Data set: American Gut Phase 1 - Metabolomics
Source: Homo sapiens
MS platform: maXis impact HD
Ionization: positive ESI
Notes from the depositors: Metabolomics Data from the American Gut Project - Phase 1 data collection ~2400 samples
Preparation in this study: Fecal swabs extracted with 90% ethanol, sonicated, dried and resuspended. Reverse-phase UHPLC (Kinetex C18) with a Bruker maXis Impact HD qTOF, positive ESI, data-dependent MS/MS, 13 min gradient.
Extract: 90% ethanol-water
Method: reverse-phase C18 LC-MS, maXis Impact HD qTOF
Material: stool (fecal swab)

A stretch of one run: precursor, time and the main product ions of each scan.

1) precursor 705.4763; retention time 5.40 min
```
119.087: 2.1
121.101: 3.3
135.117: 2.2
147.117: 2.4
171.139: 2.2
175.149: 2.5
189.163: 3.7
207.138: 2.9
215.177: 3.9
221.155: 3.0
225.164: 2.8
243.211: 4.0
247.166: 3.1
261.187: 2.1
275.203: 2.5
321.257: 2.4
337.249: 2.7
339.269: 5.1
355.262: 7.1
356.268: 3.5
357.279: 100.0
358.282: 25.4
359.287: 4.8
373.274: 11.1
375.286: 7.4
376.292: 2.2
```

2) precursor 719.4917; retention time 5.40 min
```
119.085: 3.0
135.116: 2.8
145.099: 3.0
147.117: 6.6
149.131: 3.5
171.136: 4.2
195.137: 3.8
201.164: 2.7
211.147: 3.5
215.180: 3.9
221.155: 3.3
229.197: 3.4
235.170: 2.7
243.211: 5.3
247.172: 3.3
261.187: 3.3
321.254: 3.1
337.254: 8.6
339.276: 4.0
355.264: 19.9
356.265: 4.9
357.209: 3.5
357.280: 100.0
358.281: 27.3
359.286: 4.6
373.273: 17.1
374.275: 7.5
375.286: 5.3
```

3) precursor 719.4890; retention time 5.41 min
```
119.092: 3.5
135.117: 4.3
156.092: 3.3
171.137: 18.5
173.136: 4.8
201.165: 3.4
213.166: 4.6
215.181: 6.3
225.160: 5.2
229.197: 3.2
247.169: 4.3
261.187: 4.1
275.201: 3.7
285.185: 7.3
321.255: 5.3
337.255: 16.6
339.266: 3.3
340.276: 4.2
355.263: 54.8
356.269: 17.3
357.278: 100.0
358.283: 32.2
359.283: 4.4
373.273: 56.4
374.276: 12.6
375.294: 8.8
410.320: 6.9
413.264: 3.6
```

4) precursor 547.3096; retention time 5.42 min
```
95.084: 2.5
111.079: 2.6
119.085: 4.2
147.121: 2.7
159.109: 2.6
172.140: 3.0
175.152: 4.6
199.069: 2.6
199.128: 2.5
205.144: 3.0
211.149: 2.6
225.144: 2.4
227.163: 4.4
236.126: 2.8
269.217: 2.5
305.170: 3.0
308.274: 3.6
311.306: 3.3
321.245: 3.2
398.782: 3.2
430.778: 2.6
494.006: 3.4
508.131: 2.4
528.332: 2.4
544.384: 3.7
545.326: 3.3
545.382: 2.9
547.310: 100.0
```

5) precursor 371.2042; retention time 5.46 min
```
118.048: 1.5
129.057: 2.6
134.104: 2.0
135.117: 1.9
137.057: 1.9
149.130: 1.5
153.122: 1.2
159.012: 1.5
185.132: 1.5
213.161: 3.3
237.205: 1.9
241.161: 1.7
241.196: 1.5
251.201: 4.2
263.180: 1.7
281.124: 1.8
321.138: 3.4
328.206: 4.5
329.195: 1.6
346.213: 7.5
347.202: 2.7
350.032: 2.3
355.281: 1.7
356.260: 1.3
369.226: 2.3
369.302: 1.4
369.352: 1.3
371.204: 100.0
```

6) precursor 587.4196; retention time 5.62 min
```
89.058: 3.3
133.085: 4.5
199.169: 100.0
200.173: 13.6
569.388: 12.9
570.395: 3.3
587.420: 11.0
```

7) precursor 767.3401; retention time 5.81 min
```
119.086: 6.9
133.083: 5.7
157.102: 5.6
175.150: 5.1
187.116: 4.2
199.148: 5.5
229.004: 4.4
325.216: 7.1
326.223: 4.2
467.242: 5.1
486.250: 4.3
527.265: 6.3
528.266: 7.8
579.319: 5.1
585.746: 4.9
587.295: 7.8
588.292: 5.3
592.400: 4.7
594.357: 4.5
644.422: 5.4
669.688: 4.6
707.327: 25.3
707.373: 5.4
708.329: 11.3
709.355: 4.8
748.779: 4.7
763.402: 4.4
767.347: 100.0
```

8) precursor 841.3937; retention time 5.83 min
```
133.086: 14.0
147.073: 7.9
147.114: 8.6
157.103: 11.2
171.140: 25.7
177.115: 11.2
185.135: 8.9
197.131: 8.4
225.166: 7.7
347.234: 8.0
539.303: 16.4
541.257: 8.2
599.321: 9.2
601.317: 13.8
602.304: 8.9
614.347: 8.0
659.331: 8.2
661.344: 10.1
719.362: 13.4
721.334: 8.7
779.382: 11.3
780.403: 8.4
781.339: 14.7
782.372: 9.9
837.390: 19.5
838.419: 19.2
839.404: 75.9
841.388: 100.0
```

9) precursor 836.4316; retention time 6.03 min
```
133.083: 24.3
159.117: 23.0
167.089: 27.1
185.130: 21.8
193.101: 28.8
195.114: 21.8
195.133: 22.2
209.143: 21.4
225.167: 32.9
279.212: 100.0
280.214: 29.6
339.229: 68.3
399.244: 22.2
413.296: 22.6
459.282: 21.4
654.386: 22.2
659.328: 32.1
720.365: 22.2
721.341: 28.0
759.393: 72.4
760.385: 33.7
779.394: 50.2
780.374: 23.5
781.373: 97.5
832.481: 23.5
834.007: 25.5
834.528: 23.9
836.437: 56.0
```

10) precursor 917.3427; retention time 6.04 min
```
149.025: 11.0
150.027: 4.5
155.112: 3.5
159.114: 3.8
173.132: 4.1
185.135: 2.7
193.050: 20.5
339.937: 2.8
341.059: 2.7
362.195: 3.0
377.246: 6.7
385.093: 4.8
393.360: 2.6
411.101: 4.3
533.106: 2.9
553.314: 3.0
560.786: 3.1
577.054: 3.6
577.138: 100.0
578.137: 44.1
579.142: 8.0
617.334: 5.4
825.540: 3.2
843.425: 3.4
859.472: 2.9
901.665: 3.7
913.429: 4.3
914.450: 3.4
```

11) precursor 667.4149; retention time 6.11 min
```
85.100: 19.4
87.042: 20.0
89.059: 82.6
121.064: 25.6
124.081: 15.8
131.070: 11.7
133.086: 100.0
144.076: 32.9
146.094: 20.5
166.090: 19.2
177.112: 61.4
188.104: 20.6
199.124: 17.7
210.119: 19.3
221.137: 45.8
227.202: 12.7
247.208: 29.0
265.167: 23.2
291.231: 22.4
333.213: 23.8
407.200: 20.6
451.228: 16.1
659.751: 19.6
661.400: 20.2
661.727: 13.0
665.431: 36.0
665.755: 13.9
667.407: 62.7
```

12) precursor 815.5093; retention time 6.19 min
```
85.101: 2.6
87.043: 3.8
89.059: 19.7
117.091: 2.1
131.068: 3.3
133.086: 23.0
165.092: 2.6
175.097: 2.0
177.111: 10.9
221.138: 6.9
227.201: 100.0
228.204: 12.3
243.154: 2.4
247.205: 6.7
265.163: 4.6
291.233: 5.7
292.236: 2.4
353.217: 2.4
811.539: 4.8
812.489: 3.6
813.013: 37.1
813.515: 32.3
```

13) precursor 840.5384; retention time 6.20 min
```
133.086: 2.4
177.113: 1.6
227.200: 3.6
228.204: 2.5
639.353: 2.3
836.581: 2.5
837.504: 9.8
838.003: 6.9
838.509: 4.1
839.007: 1.8
840.538: 100.0
```

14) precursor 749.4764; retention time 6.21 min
```
85.100: 2.3
87.043: 4.0
89.059: 17.1
117.091: 2.2
121.065: 2.9
124.080: 2.2
131.071: 3.7
133.086: 21.0
175.096: 4.8
177.112: 11.1
199.126: 3.4
221.139: 7.6
227.201: 100.0
228.205: 16.6
243.150: 3.7
247.206: 4.1
265.164: 5.1
291.231: 5.6
551.303: 5.2
729.501: 6.5
730.504: 3.4
746.528: 44.0
746.973: 22.6
747.480: 17.4
747.531: 23.0
```

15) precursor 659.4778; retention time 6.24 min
```
89.059: 6.9
133.086: 8.1
177.112: 4.8
227.201: 100.0
228.204: 15.2
463.252: 2.3
641.449: 9.0
642.448: 3.2
659.478: 14.0
```

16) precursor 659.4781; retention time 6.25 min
```
89.059: 6.5
133.086: 8.3
177.112: 3.5
227.201: 100.0
228.204: 14.6
641.448: 11.3
642.451: 4.2
659.478: 17.7
```

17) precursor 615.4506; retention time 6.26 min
```
89.059: 5.4
133.085: 6.6
177.112: 4.0
227.201: 100.0
228.204: 16.9
597.422: 17.6
598.426: 5.6
615.451: 18.8
```

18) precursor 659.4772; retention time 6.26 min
```
89.059: 5.0
133.085: 6.7
177.113: 3.0
227.201: 100.0
228.204: 15.9
463.251: 2.3
597.421: 2.3
641.448: 11.2
642.451: 3.6
659.478: 16.5
```

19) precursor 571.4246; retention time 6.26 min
```
89.059: 4.5
133.085: 5.1
177.113: 2.5
227.201: 100.0
228.204: 16.2
553.396: 16.4
554.399: 4.4
571.425: 10.2
```

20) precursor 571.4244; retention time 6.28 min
```
89.059: 3.9
133.086: 4.3
177.113: 2.6
227.201: 100.0
228.204: 16.5
553.395: 14.6
554.398: 4.5
571.425: 8.6
```

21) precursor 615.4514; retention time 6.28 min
```
89.059: 4.6
133.085: 5.1
177.111: 2.3
227.201: 100.0
228.204: 17.8
597.423: 12.3
598.425: 4.2
615.451: 14.2
```

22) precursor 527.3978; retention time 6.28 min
```
89.059: 3.0
133.085: 4.2
227.201: 100.0
228.204: 16.0
509.369: 16.5
510.371: 4.3
527.398: 5.5
```

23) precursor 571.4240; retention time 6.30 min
```
89.059: 3.4
133.086: 4.9
177.112: 2.4
227.201: 100.0
228.204: 16.4
553.395: 16.7
554.397: 5.7
571.425: 10.2
```

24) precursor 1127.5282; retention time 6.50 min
```
117.068: 3.4
173.125: 2.8
199.147: 3.6
223.147: 2.8
264.180: 2.7
587.338: 5.4
647.351: 3.9
765.418: 4.0
827.418: 4.4
828.417: 2.8
886.474: 3.5
887.447: 10.9
888.447: 5.2
945.473: 6.3
947.454: 6.5
948.470: 3.4
1005.503: 3.9
1007.488: 12.0
1008.504: 6.5
1009.488: 3.6
1066.521: 4.2
1067.512: 10.8
1068.508: 10.4
1069.505: 4.6
1123.548: 5.2
1124.593: 3.6
1125.546: 26.9
1127.532: 100.0
```

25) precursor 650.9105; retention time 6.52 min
```
87.043: 13.4
89.058: 42.0
119.087: 17.2
131.068: 11.0
133.086: 67.9
168.106: 12.3
177.110: 16.6
188.101: 13.0
199.128: 13.2
205.108: 13.0
221.135: 10.8
261.224: 11.0
267.088: 10.6
291.236: 22.3
295.163: 11.0
325.272: 42.4
326.275: 16.8
355.264: 12.7
413.266: 12.7
451.229: 13.4
531.300: 12.1
591.317: 22.3
592.309: 13.0
647.393: 18.9
648.434: 43.5
648.720: 22.7
648.922: 10.8
650.908: 100.0
```

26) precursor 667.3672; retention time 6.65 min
```
87.046: 3.4
89.056: 5.1
133.086: 9.1
135.115: 2.3
177.109: 3.7
199.131: 3.0
210.119: 4.4
227.201: 81.2
228.202: 14.9
325.271: 10.2
427.287: 6.1
428.285: 3.4
485.325: 3.2
487.307: 10.7
545.347: 2.6
547.323: 14.8
548.325: 6.0
549.331: 3.0
605.359: 3.9
607.349: 26.7
608.349: 10.4
641.438: 2.9
663.472: 3.8
664.374: 6.6
664.453: 5.0
665.353: 7.9
665.395: 16.5
667.368: 100.0
```

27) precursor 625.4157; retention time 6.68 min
```
227.200: 10.9
243.941: 2.7
245.937: 4.7
246.920: 2.5
247.932: 3.6
269.937: 2.1
274.934: 2.4
287.947: 3.4
289.942: 2.8
331.954: 3.5
393.966: 2.8
413.977: 3.1
475.993: 4.1
477.989: 4.4
540.006: 9.6
558.015: 3.3
622.029: 100.0
623.031: 28.0
```

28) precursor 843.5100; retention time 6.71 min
```
119.084: 4.8
145.100: 3.2
147.117: 3.4
177.112: 3.3
227.197: 6.5
228.208: 3.2
247.204: 3.2
479.315: 5.1
539.334: 7.2
599.346: 5.3
659.386: 4.2
660.388: 3.4
719.398: 7.5
720.407: 6.0
757.398: 4.0
757.430: 3.2
779.412: 10.9
780.428: 6.4
781.435: 5.8
797.515: 3.1
839.350: 3.8
839.440: 51.3
839.579: 9.6
840.439: 43.8
840.559: 11.0
841.456: 10.3
841.528: 4.3
843.517: 100.0
```

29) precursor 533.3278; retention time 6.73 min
```
87.044: 2.9
89.058: 13.7
131.071: 3.2
133.085: 20.0
151.142: 2.6
155.103: 4.4
166.093: 4.5
177.110: 5.1
210.123: 2.8
215.179: 3.1
227.200: 56.8
228.203: 3.3
254.139: 8.0
255.230: 100.0
256.235: 24.1
307.262: 6.8
309.189: 2.6
315.216: 2.9
325.282: 3.7
417.238: 4.0
458.286: 3.7
522.331: 5.3
522.831: 3.8
530.303: 23.9
530.847: 2.9
531.310: 11.8
531.384: 37.9
533.331: 95.8
```

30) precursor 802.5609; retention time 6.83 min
```
89.060: 5.2
133.085: 8.5
177.112: 5.2
221.138: 2.1
255.232: 100.0
256.236: 16.3
387.313: 3.0
802.562: 7.3
```

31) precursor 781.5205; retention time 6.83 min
```
779.514: 100.0
781.521: 10.1
```

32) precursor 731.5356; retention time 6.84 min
```
89.059: 5.0
133.086: 6.7
177.112: 2.3
255.232: 100.0
256.236: 17.5
257.237: 2.2
507.278: 2.2
713.506: 12.3
714.506: 4.4
731.534: 30.3
```

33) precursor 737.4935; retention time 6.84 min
```
735.487: 100.0
737.494: 10.4
```

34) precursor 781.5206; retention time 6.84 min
```
779.514: 100.0
781.521: 10.3
```

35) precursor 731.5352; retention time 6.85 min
```
89.059: 5.7
133.085: 6.7
177.111: 2.6
255.232: 100.0
256.236: 18.9
507.276: 2.4
713.505: 11.8
714.508: 4.8
731.536: 34.9
```

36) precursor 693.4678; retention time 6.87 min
```
691.461: 100.0
693.467: 10.2
```

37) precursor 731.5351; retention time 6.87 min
```
89.059: 5.8
133.085: 5.9
177.113: 2.1
255.232: 100.0
256.236: 14.3
257.238: 2.1
669.477: 2.1
713.506: 6.2
714.512: 2.6
731.536: 14.8
```

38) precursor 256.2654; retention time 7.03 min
```
83.084: 5.0
88.075: 3.3
113.867: 5.8
144.138: 5.2
148.884: 6.8
185.134: 4.1
214.252: 5.6
256.263: 100.0
```

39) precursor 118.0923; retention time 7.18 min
```
80.328: 56.8
105.041: 100.0
105.514: 100.0
114.717: 100.0
```

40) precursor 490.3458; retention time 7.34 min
```
81.069: 2.1
89.058: 7.7
95.083: 2.1
123.113: 2.6
133.084: 4.4
166.089: 7.4
171.135: 2.6
175.097: 2.9
177.114: 2.0
195.124: 3.2
239.238: 5.6
255.228: 2.4
283.263: 100.0
284.265: 18.0
285.274: 2.2
411.312: 3.2
421.243: 2.8
433.296: 2.7
487.367: 2.1
488.295: 3.7
```

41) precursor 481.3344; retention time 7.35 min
```
87.043: 3.6
89.059: 24.0
102.067: 2.4
131.072: 2.0
133.086: 32.5
134.088: 3.2
155.102: 3.6
175.093: 3.0
177.113: 15.8
221.134: 2.5
239.235: 3.5
283.176: 2.1
283.263: 100.0
284.268: 22.4
479.329: 2.7
```

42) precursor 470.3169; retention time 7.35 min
```
81.071: 4.0
87.043: 7.4
89.058: 14.5
90.062: 2.3
95.084: 11.8
101.887: 2.6
109.100: 4.2
133.086: 6.8
195.177: 2.6
210.046: 2.8
232.128: 2.2
239.140: 2.3
239.234: 12.8
252.003: 2.6
266.175: 2.5
283.221: 2.5
283.263: 100.0
284.266: 15.8
285.264: 3.6
303.227: 3.4
333.189: 2.3
351.211: 4.6
422.361: 2.2
437.231: 3.7
465.263: 2.3
465.321: 2.2
468.373: 3.1
470.314: 11.7
```

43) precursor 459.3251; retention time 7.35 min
```
85.103: 2.4
87.043: 4.0
89.059: 25.0
90.062: 4.7
102.066: 3.5
107.069: 2.8
133.086: 14.7
134.089: 4.0
177.114: 5.9
221.142: 4.3
222.143: 3.8
239.238: 4.3
283.226: 2.5
283.264: 100.0
284.271: 16.6
398.247: 2.4
457.351: 4.9
```

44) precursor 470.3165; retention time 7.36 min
```
81.070: 4.3
83.065: 2.5
83.084: 3.5
85.099: 4.6
89.058: 7.3
95.086: 3.5
98.989: 2.7
109.101: 3.3
121.101: 2.2
125.128: 2.3
133.087: 7.9
167.096: 2.2
168.107: 2.2
177.119: 3.4
221.136: 3.4
232.132: 2.8
237.214: 4.5
239.235: 7.4
283.262: 100.0
284.267: 28.7
285.218: 3.5
322.314: 2.4
325.196: 2.9
351.200: 2.5
419.242: 2.6
459.395: 2.4
464.409: 2.6
470.319: 10.0
```

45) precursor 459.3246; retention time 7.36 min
```
83.084: 3.2
85.100: 3.2
87.042: 3.7
89.059: 27.4
102.067: 3.1
107.071: 2.5
111.072: 3.0
121.100: 2.1
124.084: 3.2
133.085: 19.8
175.099: 2.4
177.111: 11.7
221.140: 2.2
239.238: 3.2
283.263: 100.0
284.268: 16.9
285.269: 4.1
311.314: 2.2
```

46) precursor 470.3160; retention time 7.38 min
```
81.071: 3.0
89.061: 8.7
127.116: 2.3
133.087: 4.4
134.087: 2.4
144.074: 5.4
177.110: 4.5
195.156: 2.8
221.227: 2.7
239.236: 6.4
243.155: 2.2
283.179: 2.2
283.262: 100.0
284.265: 22.2
307.212: 4.6
333.187: 2.7
351.112: 4.1
377.208: 2.5
393.218: 3.2
397.259: 2.1
444.371: 2.1
449.764: 2.1
467.297: 2.8
467.539: 4.0
468.404: 2.2
```

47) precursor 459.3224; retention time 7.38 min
```
89.059: 30.3
102.065: 2.3
109.064: 2.3
123.118: 2.2
133.083: 15.9
155.099: 2.0
171.131: 2.3
177.114: 9.2
178.093: 2.2
199.125: 3.9
221.137: 2.9
239.239: 2.7
252.165: 2.4
265.162: 2.8
283.221: 4.1
283.262: 100.0
284.262: 12.7
285.278: 4.2
307.266: 4.2
310.316: 4.3
321.283: 2.5
397.242: 2.7
403.370: 3.0
415.249: 2.3
456.793: 2.5
457.296: 3.2
457.343: 3.2
```

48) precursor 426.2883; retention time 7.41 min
```
81.065: 22.0
85.098: 12.4
95.090: 18.1
97.096: 19.8
109.102: 15.8
111.117: 17.5
137.134: 27.1
174.111: 13.0
188.100: 18.6
201.123: 11.9
232.133: 20.9
238.190: 10.2
239.221: 13.6
256.179: 23.7
283.222: 19.2
283.264: 100.0
284.267: 13.0
310.269: 13.6
312.292: 19.2
322.274: 9.0
322.301: 10.7
323.309: 10.7
361.187: 13.6
367.241: 11.9
378.370: 12.4
406.304: 12.4
423.349: 9.0
426.286: 13.0
```

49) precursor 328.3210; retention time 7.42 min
```
89.065: 11.5
95.087: 11.2
97.103: 10.1
112.120: 6.6
116.066: 9.3
122.094: 7.1
125.133: 11.7
127.146: 7.1
133.103: 10.4
207.124: 5.7
209.232: 6.6
267.252: 7.1
268.300: 5.7
273.220: 5.5
286.319: 7.6
310.317: 4.6
311.291: 8.2
325.772: 4.6
326.168: 5.7
326.268: 4.6
326.291: 5.5
326.375: 11.5
328.325: 100.0
```

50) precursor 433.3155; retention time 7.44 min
```
80.052: 3.2
98.984: 22.0
103.049: 5.3
116.993: 4.0
152.114: 3.2
156.997: 3.1
171.133: 3.6
172.139: 3.9
177.132: 4.4
181.887: 3.4
205.114: 4.4
231.068: 5.3
231.154: 3.6
232.995: 4.7
239.235: 4.5
255.231: 100.0
256.235: 22.3
265.254: 3.1
274.256: 3.9
283.266: 8.4
284.267: 6.6
285.212: 3.9
295.261: 3.7
355.297: 3.2
377.251: 2.6
427.210: 2.6
430.426: 4.0
```

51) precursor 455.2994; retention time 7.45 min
```
85.027: 6.1
89.060: 16.4
109.097: 7.3
121.102: 9.1
128.072: 9.9
133.086: 11.1
174.003: 7.6
239.233: 6.1
243.208: 4.7
283.261: 10.8
323.202: 7.0
396.733: 8.5
406.337: 5.8
411.280: 8.2
436.312: 5.3
452.518: 7.3
453.346: 8.8
455.302: 100.0
```
